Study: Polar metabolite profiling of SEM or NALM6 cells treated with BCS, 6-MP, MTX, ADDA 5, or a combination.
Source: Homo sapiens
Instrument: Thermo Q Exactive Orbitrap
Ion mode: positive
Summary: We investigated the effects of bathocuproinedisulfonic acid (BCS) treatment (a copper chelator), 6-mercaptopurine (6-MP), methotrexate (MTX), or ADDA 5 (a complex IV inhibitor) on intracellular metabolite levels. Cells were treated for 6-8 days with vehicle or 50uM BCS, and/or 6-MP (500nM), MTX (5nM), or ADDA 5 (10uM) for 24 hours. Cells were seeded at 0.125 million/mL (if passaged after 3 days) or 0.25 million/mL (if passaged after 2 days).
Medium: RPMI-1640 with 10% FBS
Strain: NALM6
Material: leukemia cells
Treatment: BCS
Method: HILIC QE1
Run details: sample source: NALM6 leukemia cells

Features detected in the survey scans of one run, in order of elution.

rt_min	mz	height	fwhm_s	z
4.83	181.097	1.1e5	18	-
4.83	170.117	8.8e4	10	-
4.85	76.039	3.8e5	6	-
4.85	358.367	3.4e5	37	-
4.85	219.097	3.0e5	42	-
4.85	187.071	3.0e5	27	-
4.85	325.102	2.0e5	22	-
4.85	161.082	2.0e5	21	-
4.85	200.103	2.0e5	30	-
4.85	352.320	1.9e5	40	-
4.85	289.102	1.8e5	37	-
4.85	338.157	1.8e5	21	-
4.85	276.127	1.5e5	48	-
4.85	399.103	1.3e5	38	-
4.85	164.091	1.3e5	10	-
4.85	203.055	1.2e5	53	-
4.85	257.113	1.2e5	21	-
4.85	303.118	1.2e5	62	-
4.85	448.232	1.1e5	11	-
4.85	190.107	9.7e4	8	-
4.88	82.052	7.3e5	6	-
4.88	153.077	6.0e5	25	-
4.88	112.050	5.6e5	26	-
4.88	124.093	5.2e5	8	-
4.88	137.082	2.5e5	22	-
4.88	808.584	2.3e5	13	1
4.88	233.065	1.7e5	42	-
4.88	774.598	1.3e5	10	-
4.88	296.097	1.2e5	26	-
4.88	332.331	1.2e5	37	-
4.88	298.103	1.1e5	16	-
4.88	284.098	1.1e5	27	-
4.88	270.060	1.1e5	26	-
4.91	227.102	5.1e5	19	-
4.91	331.113	4.8e5	61	-
4.91	140.034	4.4e5	22	-
4.91	361.123	3.6e5	38	-
4.91	172.067	3.2e5	19	-
4.91	322.093	3.0e5	10	-
4.91	190.071	2.9e5	35	-
4.91	396.198	2.8e5	62	-
4.91	768.552	2.5e5	27	-
4.91	703.574	2.3e5	26	-
4.91	235.092	2.1e5	19	-
4.91	768.588	1.7e5	22	-
4.91	502.243	1.7e5	27	-
4.91	359.126	1.6e5	22	-
4.91	202.180	1.6e5	61	-
4.91	276.195	1.3e5	32	-
4.91	107.065	1.3e5	13	-
4.91	176.139	1.3e5	16	-
4.91	314.134	1.3e5	34	-
4.91	783.571	1.2e5	34	-
4.91	759.571	1.2e5	16	-
4.91	282.116	1.2e5	91	-
4.91	452.246	1.2e5	63	-
4.91	747.608	1.2e5	10	-
4.91	254.084	1.1e5	14	-
4.91	167.154	1.0e5	54	-
4.91	304.113	1.0e5	45	-
4.91	255.097	9.4e4	21	-
4.93	104.053	6.5e5	18	-
4.93	155.068	6.2e5	16	-
4.93	85.076	5.8e5	10	-
4.93	217.082	5.1e5	34	-
4.93	366.075	4.7e5	24	-
4.93	297.134	2.8e5	54	-
4.93	146.060	2.4e5	18	-
4.93	89.071	2.2e5	21	-
4.93	228.097	2.1e5	19	-
4.93	112.075	1.9e5	34	-
4.93	215.055	1.7e5	35	-
4.93	356.167	1.7e5	59	-
4.93	305.134	1.6e5	45	-
4.93	330.336	1.5e5	45	-
4.93	280.100	1.5e5	27	-
4.93	744.589	1.2e5	19	-
4.93	389.119	1.2e5	21	-
4.93	160.096	1.1e5	61	-
4.93	796.618	1.1e5	22	-
4.93	198.185	1.1e5	14	-
4.93	193.158	9.0e4	13	-
4.96	158.068	5.4e5	16	-
4.96	253.079	2.4e5	21	-
4.96	137.045	2.2e5	18	-
4.96	159.091	1.3e5	21	-
4.96	354.227	1.3e5	63	-
4.99	109.063	7.4e5	18	-
4.99	286.103	3.3e5	34	-
4.99	166.053	2.4e5	24	-
4.99	140.044	2.2e5	21	-
4.99	118.065	1.9e5	27	-
4.99	216.097	1.5e5	37	-
4.99	227.183	1.3e5	46	-
4.99	373.124	1.3e5	13	-
4.99	172.108	1.1e5	16	-
4.99	304.102	9.8e4	14	-
5.01	251.185	1.6e5	80	-
5.01	152.070	1.1e5	35	-
5.04	175.071	2.7e5	19	-
5.04	272.074	1.6e5	56	-
5.04	239.148	1.5e5	64	-
5.04	236.053	7.7e4	22	-
5.07	197.063	7.9e5	24	-
5.07	220.081	7.3e5	64	-
5.07	836.915	7.0e5	46	-
5.07	86.060	5.4e5	30	-
5.07	130.061	3.4e5	42	-
5.07	215.074	3.0e5	24	-
5.07	852.888	2.5e5	40	-
5.07	264.107	2.3e5	70	-
5.07	147.091	1.2e5	58	-
5.07	258.097	1.1e5	24	-
5.09	173.055	5.5e5	29	-
5.09	131.081	2.3e5	32	-
5.09	124.039	2.1e5	40	-
5.09	198.104	1.6e5	16	-
5.09	163.071	1.5e5	16	-
5.09	199.144	1.2e5	59	-
5.09	306.118	1.1e5	38	-
5.09	375.103	1.0e5	21	-
5.09	195.037	1.0e5	27	-
5.09	203.092	9.8e4	13	-
5.09	421.335	9.8e4	10	-
5.09	202.082	9.8e4	14	-
5.09	221.092	9.4e4	22	-
5.09	854.886	8.5e4	13	-
5.12	140.082	5.5e5	42	-
5.12	163.097	2.8e5	38	-
5.12	139.074	2.7e5	18	-
5.12	273.107	2.4e5	46	-
5.12	216.078	1.8e5	21	-
5.12	87.092	1.8e5	10	-
5.12	320.060	1.7e5	18	-
5.12	126.102	9.8e4	18	-
5.12	456.916	9.3e4	8	-
5.12	326.105	7.9e4	10	-
5.15	461.358	2.9e5	77	-
5.15	124.096	2.4e5	16	-
5.15	124.076	1.7e5	29	-
5.17	837.917	2.7e5	48	-
5.17	242.082	2.3e5	19	-
5.17	203.139	2.2e5	22	-
5.17	286.248	1.3e5	42	-
5.17	109.052	1.1e5	10	-
5.17	403.118	1.0e5	40	-
5.20	160.060	4.2e5	22	-
5.20	113.023	4.2e5	26	-
5.20	218.091	2.8e5	22	-
5.20	341.047	2.4e5	42	-
5.20	154.072	9.5e4	14	-
5.23	319.065	6.7e5	34	1
5.23	154.097	1.8e5	62	-
5.23	445.382	1.3e5	53	-
5.23	150.127	1.1e5	22	-
5.25	435.219	4.6e5	77	-
5.25	223.100	1.8e5	42	-
5.25	525.280	1.5e5	14	-
5.25	362.119	1.3e5	14	-
5.25	117.066	1.2e5	53	-
5.25	147.080	1.1e5	45	-
5.25	485.219	1.1e5	16	-
5.25	196.006	1.0e5	38	-
5.25	190.097	8.8e4	11	-
5.25	201.050	8.4e4	10	-
5.28	124.124	1.9e5	11	-
5.28	329.134	1.3e5	16	-
5.28	199.144	8.4e4	39	-
5.28	359.371	8.0e4	11	-
5.28	368.424	7.9e4	14	-
5.28	298.127	7.6e4	34	-
5.31	438.220	4.0e5	69	1
5.31	440.943	3.5e5	67	-
5.31	838.912	1.5e5	61	-
5.31	292.113	1.1e5	62	-
5.31	260.185	1.1e5	26	-
5.31	151.096	7.4e4	18	-
5.31	215.139	6.9e4	19	-
5.33	138.076	2.2e5	37	-
5.33	336.064	1.2e5	18	-
5.33	237.163	1.2e5	50	-
5.33	214.082	1.1e5	21	-
5.33	138.091	8.6e4	24	-
5.36	119.081	4.0e5	35	-
5.36	72.044	3.2e5	32	-
5.36	438.124	2.3e5	27	-
5.36	158.117	1.9e5	30	-
5.36	205.118	1.7e5	35	-
5.36	118.050	9.3e4	26	-
5.36	147.055	9.0e4	21	-
5.36	254.120	7.9e4	14	-
5.39	225.086	6.3e5	21	-
5.39	143.081	6.0e5	54	-
5.39	190.049	2.1e5	177	-
5.39	231.108	1.4e5	13	-
5.39	275.073	1.4e5	32	-
5.39	274.103	1.3e5	26	-
5.39	148.096	1.2e5	27	-
5.39	367.005	8.6e4	8	-
5.41	176.091	6.9e5	24	-
5.41	129.102	1.8e5	40	-
5.41	205.191	1.6e5	50	-
5.41	723.512	7.8e4	16	-
5.41	409.085	7.1e4	8	-
5.44	518.256	6.7e5	75	1
5.44	721.506	5.3e5	69	-
5.44	189.087	4.2e5	26	-
5.44	444.379	3.6e5	55	-
5.44	428.384	1.8e5	54	-
5.44	412.389	1.7e5	61	-
5.44	410.373	1.6e5	67	-
5.44	234.077	1.5e5	53	-
5.44	349.124	1.4e5	23	-
5.44	274.074	1.0e5	24	-
5.44	462.361	9.8e4	24	-
5.44	255.097	9.5e4	26	-
5.44	421.335	8.4e4	19	-
5.44	213.123	7.9e4	34	-
5.47	237.196	6.6e5	39	-
5.47	103.058	4.3e5	29	-
5.47	410.101	2.7e5	22	-
5.47	124.071	1.2e5	51	-
5.47	107.060	1.1e5	13	-
5.47	393.290	9.2e4	61	-
5.47	389.118	8.8e4	11	-
5.47	313.117	7.8e4	31	-
5.47	297.107	7.8e4	13	-
5.47	213.098	6.6e4	13	-
5.49	212.055	2.1e5	66	-
5.49	192.138	1.3e5	53	-
5.49	104.107	9.4e4	29	-
5.49	374.362	8.3e4	48	-
5.49	221.085	7.2e4	18	-
5.49	386.073	6.4e4	14	-
5.52	174.127	1.2e5	59	-
5.52	287.123	1.2e5	26	-
5.52	139.086	9.6e4	42	-
5.52	258.097	8.7e4	21	-
5.52	131.162	8.4e4	14	-
5.52	380.118	8.2e4	11	-
5.55	160.133	5.3e5	26	-
5.55	124.063	1.1e5	19	-
5.55	177.087	9.8e4	23	-
5.55	367.059	7.7e4	16	-
5.55	130.086	7.6e4	13	-
5.57	209.201	6.2e5	24	-
5.57	192.050	4.6e5	21	-
5.57	484.253	9.1e4	37	-
5.57	150.127	8.8e4	26	-
5.57	341.097	7.6e4	16	-
5.57	260.124	7.4e4	27	-
5.57	252.048	7.4e4	18	-
5.60	295.053	4.5e5	42	-
5.60	174.039	3.8e5	16	-
5.60	276.107	2.7e5	18	-
5.60	246.097	1.8e5	72	-
5.60	339.129	1.1e5	32	-
5.60	350.059	1.0e5	16	-
5.60	147.055	9.3e4	26	-
5.60	279.058	7.7e4	11	-
5.63	72.081	7.3e5	21	-
5.63	124.050	4.5e5	19	-
5.63	163.097	2.7e5	18	-
5.63	218.065	2.0e5	18	-
5.63	246.108	1.4e5	16	-
5.63	284.069	1.2e5	14	-
5.63	238.199	1.2e5	35	-
5.63	150.026	9.3e4	29	-
5.63	150.075	9.1e4	21	-
5.63	213.048	7.0e4	14	-
5.63	332.330	5.9e4	10	-
5.65	124.093	4.6e5	13	-
5.65	249.108	3.7e5	58	-
5.65	217.169	1.9e5	21	-
5.65	548.228	1.5e5	59	-
5.65	180.050	1.0e5	13	-
5.65	185.164	9.8e4	21	-
5.65	330.080	7.3e4	13	-
5.65	232.042	6.9e4	10	-
5.68	77.091	6.9e5	21	-
5.68	146.044	2.9e5	18	-
5.68	410.073	2.8e5	6	-
5.68	134.117	1.7e5	16	-
5.68	87.092	1.3e5	23	-
5.68	210.060	1.2e5	23	-
5.68	215.139	6.8e4	21	-
5.71	386.162	2.9e5	75	-
5.71	804.942	1.5e5	39	-
5.71	194.117	1.3e5	67	-
5.71	507.260	1.2e5	45	-
5.71	222.055	1.1e5	18	-
5.71	169.097	1.1e5	34	-
5.71	254.088	1.0e5	10	-
5.71	433.330	1.0e5	42	-
5.71	305.141	9.7e4	56	-
5.71	316.043	8.7e4	11	-
5.71	254.120	8.0e4	21	-
5.71	214.180	6.9e4	23	-
5.71	301.089	6.1e4	16	-
5.73	300.068	6.9e5	16	1
5.76	201.050	1.1e5	11	-
5.76	200.183	1.1e5	63	-
5.76	123.096	1.0e5	15	-
5.79	182.044	2.5e5	37	-
5.79	408.971	2.1e5	23	-
5.79	158.092	9.8e4	13	-
5.79	421.334	7.3e4	16	-
5.79	100.039	6.7e4	8	-
5.81	393.150	6.9e5	13	1
5.81	166.072	6.9e5	27	-
5.81	240.109	6.8e5	27	-
5.81	242.124	4.2e5	26	-
5.81	397.145	2.2e5	32	-
5.81	211.180	1.1e5	29	-
5.81	183.061	1.1e5	23	-
5.81	172.141	7.4e4	14	-
5.81	135.055	6.5e4	11	-
5.81	805.945	6.5e4	10	-
5.81	434.128	5.8e4	8	-
5.84	116.075	5.3e5	29	-
5.84	117.067	2.2e5	8	-
5.84	336.139	2.2e5	18	-
5.84	134.081	1.8e5	13	-
5.84	116.077	1.3e5	18	-
5.84	136.112	9.3e4	53	-
5.84	71.068	8.4e4	10	-
5.84	778.514	6.4e4	10	-
5.84	174.997	5.4e4	11	-
5.87	199.039	7.4e4	11	-
5.90	306.129	1.0e5	11	-
5.90	173.165	9.3e4	8	-
5.92	197.000	6.8e5	23	-
5.92	165.051	4.5e5	27	-
5.92	181.028	4.4e5	43	-
5.92	228.086	3.4e5	18	-
5.92	199.001	2.9e5	23	-
5.92	370.167	2.8e5	119	-
5.92	176.139	2.0e5	14	-
5.92	503.230	1.6e5	64	-
5.92	140.002	1.2e5	45	-
5.92	213.159	1.1e5	58	-
5.92	204.995	1.1e5	11	-
5.92	199.999	1.1e5	13	-
5.92	146.117	9.9e4	16	-
5.92	456.916	9.8e4	13	-
5.92	120.060	9.8e4	8	-
5.92	420.318	7.7e4	14	-
5.92	129.066	6.6e4	11	-
5.95	364.124	1.9e5	16	-
5.95	146.165	1.5e5	19	-
5.95	180.086	1.0e5	11	-
6.00	361.124	7.9e5	14	-
6.00	277.103	7.6e5	18	-
6.00	195.076	7.2e5	18	-
6.00	271.092	6.9e5	16	-
6.00	347.108	6.8e5	14	-
6.00	199.071	5.4e5	16	-
6.00	286.103	5.2e5	14	-
6.00	124.063	4.9e5	14	-
6.00	391.134	4.6e5	13	-
6.00	424.080	4.6e5	13	-
6.00	228.050	4.2e5	14	-
6.00	317.097	3.9e5	18	-
6.00	380.091	3.8e5	14	-
6.00	371.108	3.7e5	13	-
6.00	385.087	3.6e5	18	-
6.00	124.050	3.5e5	8	-
6.00	261.144	3.5e5	11	-
6.00	476.037	2.8e5	13	-
6.00	298.053	2.8e5	11	-
6.00	186.039	2.7e5	13	-
6.00	289.055	2.4e5	19	-
6.00	400.080	2.3e5	6	-
6.00	272.076	2.3e5	19	-
6.00	299.086	2.3e5	32	-
6.00	242.113	2.3e5	21	-
6.00	332.097	2.1e5	13	-
6.00	231.061	2.0e5	13	-
6.00	248.112	1.8e5	10	-
6.00	451.101	1.7e5	13	-
6.00	126.087	1.5e5	21	-
6.00	443.075	1.4e5	11	-
6.03	289.102	8.0e5	16	-
6.03	377.118	7.2e5	16	-
6.03	239.066	7.1e5	19	-
6.03	419.129	6.4e5	8	-
6.03	229.154	5.8e5	14	-
6.03	242.066	5.8e5	14	-
6.03	85.028	5.3e5	16	-
6.03	415.097	5.3e5	16	-
6.03	325.064	5.2e5	14	-
6.03	403.079	5.0e5	13	-
6.03	343.113	4.7e5	16	-
6.03	169.060	4.4e5	18	-
6.03	786.163	4.4e5	6	-
6.03	433.108	4.3e5	16	-
6.03	386.119	4.3e5	16	-
6.03	328.077	4.1e5	13	-
6.03	117.067	4.0e5	11	-
6.03	640.035	4.0e5	6	-
